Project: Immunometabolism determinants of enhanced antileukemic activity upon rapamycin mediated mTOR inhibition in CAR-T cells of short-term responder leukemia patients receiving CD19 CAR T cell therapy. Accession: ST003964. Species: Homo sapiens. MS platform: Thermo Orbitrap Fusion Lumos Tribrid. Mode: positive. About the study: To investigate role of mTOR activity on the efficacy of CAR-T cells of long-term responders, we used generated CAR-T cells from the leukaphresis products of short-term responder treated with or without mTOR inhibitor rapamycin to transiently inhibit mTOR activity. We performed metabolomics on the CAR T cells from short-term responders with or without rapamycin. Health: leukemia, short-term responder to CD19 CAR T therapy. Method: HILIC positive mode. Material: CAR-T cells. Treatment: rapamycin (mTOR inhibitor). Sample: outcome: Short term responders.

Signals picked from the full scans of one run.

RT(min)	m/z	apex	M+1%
1.32	198.0526	9.3e5	-
1.32	97.0760	8.9e5	-
1.32	148.0968	6.4e5	-
1.32	402.3578	4.4e5	-
1.32	388.2541	4.3e5	-
1.32	191.1543	3.6e5	-
1.32	283.1752	3.6e5	-
1.32	266.9251	3.3e5	-
1.32	432.2802	3.3e5	-
1.32	330.3366	2.5e5	-
1.32	817.7079	2.3e5	-
1.32	243.0195	2.3e5	-
1.32	182.9982	2.0e5	-
1.32	372.2594	1.6e5	-
1.32	87.0440	1.3e5	-
1.32	261.1311	1.3e5	-
1.33	190.1438	3.5e5	-
1.33	337.1428	2.3e5	-
1.33	272.2948	1.6e5	-
1.33	202.0862	1.5e5	-
1.33	364.1422	1.4e5	-
1.34	205.1700	1.6e5	-
1.34	152.0707	1.2e5	-
1.35	139.1229	1.1e6	-
1.35	138.0913	6.2e5	-
1.35	137.0652	1.4e5	-
1.36	79.0211	5.2e5	-
1.36	219.1129	2.2e5	-
1.36	113.0709	2.1e5	-
1.36	122.0811	1.7e5	-
1.36	528.2747	1.7e5	-
1.36	193.0063	1.7e5	-
1.36	267.2068	1.4e5	-
1.36	196.0969	1.3e5	-
1.37	121.9661	1.3e6	-
1.37	123.9643	5.8e5	-
1.37	217.1047	4.4e5	-
1.37	102.1316	3.9e5	-
1.37	86.0600	1.3e5	-
1.38	468.3892	1.8e5	-
1.38	187.9570	1.4e5	-
1.39	139.1229	1.0e6	-
1.39	185.9587	2.9e5	-
1.39	174.1489	1.6e5	-
1.39	144.9933	1.3e5	-
1.39	172.1332	5.6e5	-
1.39	102.1308	5.5e5	-
1.39	146.9866	2.2e5	-
1.39	781.5507	1.3e5	-
1.40	144.9876	5.1e5	-
1.40	169.9659	1.5e5	-
1.40	446.3842	1.2e5	-
1.41	100.0756	7.1e5	-
1.41	144.9883	4.0e5	-
1.41	99.0553	3.3e5	-
1.42	105.9535	7.4e5	-
1.42	146.9873	2.0e5	-
1.42	540.4470	1.4e5	-
1.44	512.4156	2.5e5	-
1.45	526.4314	3.0e5	29
1.45	496.4208	1.6e5	-
1.45	152.0999	1.2e5	-
1.46	415.3419	1.4e6	28
1.46	232.9983	1.3e5	-
1.47	455.3344	3.3e5	-
1.47	584.4731	1.3e5	-
1.47	242.2117	1.2e5	-
1.48	450.3790	8.0e5	34
1.48	144.9894	3.3e5	-
1.48	433.3524	2.7e5	23
1.48	299.0619	1.6e5	-
1.48	342.3085	1.5e5	-
1.49	570.4573	3.7e5	33
1.50	456.3375	1.4e5	-
1.50	152.0706	1.3e5	-
1.50	186.9933	1.3e5	-
1.51	211.9932	3.6e5	18
1.51	212.9914	1.2e5	-
1.52	614.4834	2.8e5	49
1.52	556.4412	2.4e5	-
1.53	454.4254	5.7e5	36
1.53	628.4984	1.6e5	-
1.53	396.9791	1.5e5	-
1.54	426.3942	2.6e5	-
1.54	600.4678	2.0e5	-
1.54	507.3007	1.2e5	-
1.55	209.1383	7.9e5	-
1.55	658.5098	2.7e5	28
1.55	226.1650	2.0e5	-
1.55	702.2131	1.6e5	-
1.55	395.2430	1.2e5	-
1.56	220.1697	2.2e5	-
1.56	127.1230	2.0e5	-
1.56	240.2323	1.4e5	-
1.56	219.1129	1.3e5	-
1.56	120.0808	1.2e5	-
1.57	139.1230	9.8e5	-
1.57	123.9643	9.1e5	-
1.57	105.9535	8.0e5	-
1.57	145.9791	5.4e5	-
1.57	116.1070	3.9e5	-
1.57	128.1070	3.1e5	-
1.57	644.4939	2.8e5	-
1.57	399.2506	2.5e5	-
1.57	147.9773	2.2e5	-
1.57	142.1227	2.0e5	-
1.57	385.3871	1.7e5	-
1.58	198.1277	6.4e5	-
1.58	138.0913	5.9e5	-
1.58	74.0600	5.6e5	-
1.58	97.0648	4.3e5	-
1.58	156.1383	4.0e5	-
1.58	88.0757	2.8e5	-
1.58	292.2272	1.7e5	-
1.58	354.3366	1.5e5	-
1.58	144.1385	1.4e5	-
1.58	150.0914	1.3e5	-
1.58	688.5200	1.2e5	-
1.58	302.1963	1.2e5	-
1.58	94.0651	1.2e5	-
1.58	452.2491	1.1e5	-
1.59	100.0757	1.0e6	-
1.59	91.0542	3.6e5	-
1.59	387.3105	3.3e5	-
1.59	413.2535	2.3e5	-
1.59	422.3475	1.5e5	-
1.59	313.2738	1.3e5	-
1.60	416.3521	4.9e5	29
1.60	482.4049	2.5e5	-
1.60	290.1602	2.4e5	-
1.60	554.1756	2.3e5	-
1.60	304.1757	1.5e5	-
1.60	228.1596	1.3e5	-
1.61	371.1011	6.7e5	35
1.61	336.3262	3.2e5	31
1.61	223.0638	2.9e5	-
1.61	805.5477	2.8e5	-
1.61	214.9876	2.4e5	-
1.61	785.5793	2.2e5	-
1.61	336.2018	2.2e5	-
1.61	352.1963	1.9e5	-
1.61	253.1647	1.7e5	-
1.61	101.0597	1.6e5	-
1.61	293.1750	1.4e5	-
1.61	241.1435	1.3e5	-
1.61	281.0509	1.3e5	-
1.61	295.2269	1.2e5	-
1.61	340.3478	1.2e5	-
1.61	167.1067	1.2e5	-
1.62	232.9982	3.5e5	-
1.62	228.2324	3.4e5	-
1.62	276.1958	3.1e5	-
1.62	757.5480	2.4e5	-
1.62	270.1913	2.2e5	-
1.62	209.1536	1.8e5	-
1.62	179.1068	1.7e5	-
1.62	731.5327	1.6e5	-
1.62	297.0826	1.4e5	-
1.62	437.3736	1.3e5	-
1.62	362.2172	1.2e5	-
1.63	311.1855	5.8e5	-
1.63	207.1240	5.1e5	-
1.63	355.0699	5.0e5	-
1.63	807.5628	4.1e5	40
1.63	352.3210	3.5e5	-
1.63	111.0804	3.4e5	-
1.63	438.3788	3.3e5	-
1.63	136.1121	2.5e5	-
1.63	137.0961	2.5e5	-
1.63	272.1503	2.3e5	-
1.63	99.0441	2.2e5	-
1.63	153.0910	2.1e5	-
1.63	209.1172	2.1e5	-
1.63	147.0552	2.0e5	-
1.63	628.1943	1.9e5	-
1.63	237.1124	1.7e5	-
1.63	270.2428	1.7e5	-
1.63	183.1017	1.6e5	-
1.63	125.0961	1.5e5	-
1.63	309.2061	1.4e5	-
1.63	214.1802	1.4e5	-
1.63	271.1666	1.4e5	-
1.63	341.1958	1.3e5	-
1.63	141.0910	1.3e5	-
1.63	629.1952	1.3e5	-
1.63	290.2146	1.2e5	-
1.63	253.1799	1.2e5	-
1.63	238.1439	1.2e5	-
1.63	193.1434	1.2e5	-
1.63	100.0757	1.4e6	-
1.63	663.4535	1.3e6	46
1.63	289.2569	7.5e5	-
1.63	228.1960	6.5e5	-
1.63	310.2015	4.8e5	-
1.63	680.4797	4.4e5	50
1.63	208.1696	4.1e5	-
1.63	431.2064	4.0e5	-
1.63	279.0934	3.8e5	-
1.63	448.1645	3.7e5	-
1.63	121.1012	3.2e5	-
1.63	330.2640	3.0e5	-
1.63	123.1168	2.6e5	-
1.63	169.0859	2.6e5	-
1.63	193.1224	2.5e5	-
1.63	258.2064	2.2e5	-
1.63	348.2016	2.1e5	-
1.63	781.5484	2.0e5	-
1.63	531.4074	2.0e5	-
1.63	806.5516	1.9e5	-
1.63	394.3526	1.9e5	-
1.63	465.1907	1.9e5	-
1.63	154.1227	1.6e5	-
1.63	256.2636	1.6e5	-
1.63	380.2279	1.5e5	-
1.63	279.2319	1.5e5	-
1.63	95.0492	1.5e5	-
1.63	211.1329	1.4e5	-
1.63	378.2121	1.3e5	-
1.63	373.0982	1.2e5	-
1.63	470.2590	1.2e5	-
1.63	267.1955	1.2e5	-
1.63	269.2113	1.2e5	-
1.64	165.1134	1.4e6	8
1.64	297.1335	6.8e5	20
1.64	294.2065	6.5e5	-
1.64	97.0648	6.2e5	-
1.64	655.3152	6.0e5	43
1.64	118.0651	4.9e5	-
1.64	130.0863	3.1e5	-
1.64	448.2328	3.0e5	-
1.64	325.2221	3.0e5	-
1.64	133.0647	2.5e5	-
1.64	115.0753	2.3e5	-
1.64	105.0698	2.2e5	-
1.64	81.0699	2.2e5	-
1.64	139.0754	2.1e5	-
1.64	218.1540	2.1e5	-
1.64	398.2384	2.0e5	-
1.64	414.2336	2.0e5	-
1.64	392.2279	2.0e5	-
1.64	410.2385	1.9e5	-
1.64	195.1380	1.7e5	-
1.64	155.1066	1.7e5	-
1.64	408.2228	1.6e5	-
1.64	396.2230	1.6e5	-
1.64	242.1752	1.6e5	-
1.64	672.3426	1.6e5	-
1.64	295.1906	1.6e5	-
1.64	452.3946	1.5e5	-
1.64	267.1592	1.5e5	-
1.64	171.1129	1.5e5	-
1.64	254.1751	1.4e5	-
1.64	784.5681	1.4e5	-
1.64	297.2426	1.4e5	-
1.64	380.2642	1.3e5	-
1.64	227.2119	1.3e5	-
1.64	364.1964	1.3e5	-
1.64	283.1542	1.2e5	-
1.64	135.1169	1.2e5	-
1.64	131.0704	1.2e5	-
1.65	123.0804	1.0e6	-
1.65	95.0855	4.5e5	-
1.65	230.1400	4.3e5	-
1.65	429.1907	3.7e5	-
1.65	386.2758	3.6e5	-
1.65	144.9891	3.4e5	-
1.65	311.2694	3.2e5	-
1.65	152.1070	2.2e5	-
1.65	453.3686	2.2e5	-
1.65	292.1910	2.2e5	-
1.65	113.0597	2.1e5	-
1.65	318.1912	2.1e5	-
1.65	153.1022	2.1e5	-
1.65	169.0971	2.1e5	-
1.65	426.2334	1.7e5	-
1.65	151.1118	1.7e5	-
1.65	79.0416	1.7e5	-
1.65	571.4285	1.7e5	-
1.65	196.1333	1.6e5	-
1.65	350.1812	1.6e5	-
1.65	280.1907	1.5e5	-
1.65	274.1650	1.4e5	-
1.65	139.1117	1.4e5	-
1.65	123.0917	1.4e5	-
1.65	194.1176	1.4e5	-
1.65	224.1647	1.3e5	-
1.65	555.1761	1.3e5	-
1.65	250.1439	1.2e5	-
1.65	420.2591	1.2e5	-
1.66	385.2735	7.5e5	-
1.66	387.2892	6.1e5	23
1.66	474.4147	4.7e5	-
1.66	446.3837	3.2e5	-
1.66	447.2012	3.0e5	-
1.66	430.3008	2.6e5	-
1.66	109.0648	2.3e5	-
1.66	365.3049	1.8e5	-
1.66	445.1478	1.8e5	-
1.66	117.1023	1.7e5	-
1.66	311.2057	1.5e5	-
1.66	472.2745	1.5e5	-
1.66	102.0550	1.4e5	-
1.66	168.1019	1.4e5	-
1.66	221.1173	1.3e5	-
1.66	325.2011	1.3e5	-
1.66	215.1279	1.2e5	-
1.67	363.2892	4.1e5	-
1.67	389.3049	4.0e5	32
1.67	474.3267	3.1e5	-
1.67	328.2328	1.9e5	-
1.67	248.0590	1.9e5	-
1.67	222.1490	1.7e5	-
1.67	430.3890	1.3e5	-
1.67	161.0961	1.3e5	-
1.67	255.1591	1.2e5	-
1.68	244.1908	1.1e6	-
1.68	361.2736	5.1e5	20
1.68	254.2114	4.3e5	-
1.68	272.2222	2.7e5	-
1.68	96.0444	2.4e5	-
1.68	110.0601	2.1e5	-
1.68	212.1281	2.0e5	-
1.68	429.0888	1.5e5	-
1.68	207.1378	1.5e5	-
1.68	792.5517	1.3e5	-
1.68	321.3152	1.3e5	-
1.68	484.2746	1.2e5	-
1.69	372.2589	3.1e5	-
1.69	144.9754	2.7e5	-
1.69	107.0855	2.1e5	-
1.69	243.2067	1.5e5	-
1.69	373.0981	1.4e5	-
1.69	156.1019	1.2e5	-
1.70	253.1647	2.2e5	-
1.70	337.2737	1.8e5	-
1.70	290.2692	1.2e5	-
1.71	239.1062	1.8e5	-
1.71	476.3058	1.7e5	-
1.71	520.3319	1.2e5	-
1.72	401.1595	1.5e5	-
1.72	419.1700	1.2e5	-
1.73	416.2854	3.5e5	-
1.73	179.1180	2.5e5	-
1.73	283.1177	2.1e5	-
1.73	180.1019	1.8e5	-
1.73	718.5725	1.4e5	-
1.73	98.0601	1.2e5	-
1.74	339.2892	1.1e6	27
1.74	97.0397	3.0e5	-
1.74	214.2530	1.7e5	-
1.74	719.5411	1.6e5	-
1.74	190.1438	1.5e5	-
1.74	562.3789	1.4e5	-
1.74	231.1241	1.2e5	-
1.76	144.9897	2.7e5	-
1.76	144.9770	2.7e5	-
1.76	102.1323	2.0e5	-
1.77	300.2018	4.5e5	-
1.77	297.1908	2.0e5	-
1.78	460.3115	2.7e5	-
1.78	314.2175	2.2e5	-
1.78	762.5953	2.0e5	-
1.78	181.1700	1.4e5	-
1.79	251.9750	2.0e5	-
1.80	289.0073	2.6e5	26
1.80	167.1542	1.2e5	-
1.81	811.6011	1.3e5	-
1.82	95.0604	4.6e5	-
1.82	101.0710	1.9e5	-
1.83	212.1492	5.8e5	-
1.83	400.3784	4.7e5	-
1.83	89.0710	3.8e5	-
1.83	177.1122	1.5e5	-
1.84	89.0597	8.1e5	-
1.84	133.0859	4.3e5	-
1.84	180.1748	2.8e5	-
1.84	358.2434	2.6e5	-
1.85	394.1552	6.5e5	24
1.85	299.1491	2.4e5	-
1.85	665.4595	1.6e5	-
1.85	212.9914	1.5e5	-
1.85	504.3377	1.3e5	-
1.86	168.1230	1.2e6	-
1.86	198.1852	4.8e5	-
1.87	179.0353	2.7e5	-
1.87	152.1070	1.5e5	-
1.87	163.1482	1.2e5	-
1.88	384.3834	5.5e5	37
1.88	266.1729	3.0e5	-
1.88	776.5572	1.5e5	-
1.88	181.0335	1.4e5	-
1.88	272.0157	1.3e5	-
1.89	768.5525	4.4e5	-
1.89	168.9825	2.2e5	-
1.89	754.5714	1.7e5	-
1.89	815.6966	1.5e5	-
1.89	211.9973	1.4e5	-
1.89	401.3818	1.2e5	-
1.90	124.0521	1.2e6	-
1.90	647.4584	8.4e5	49
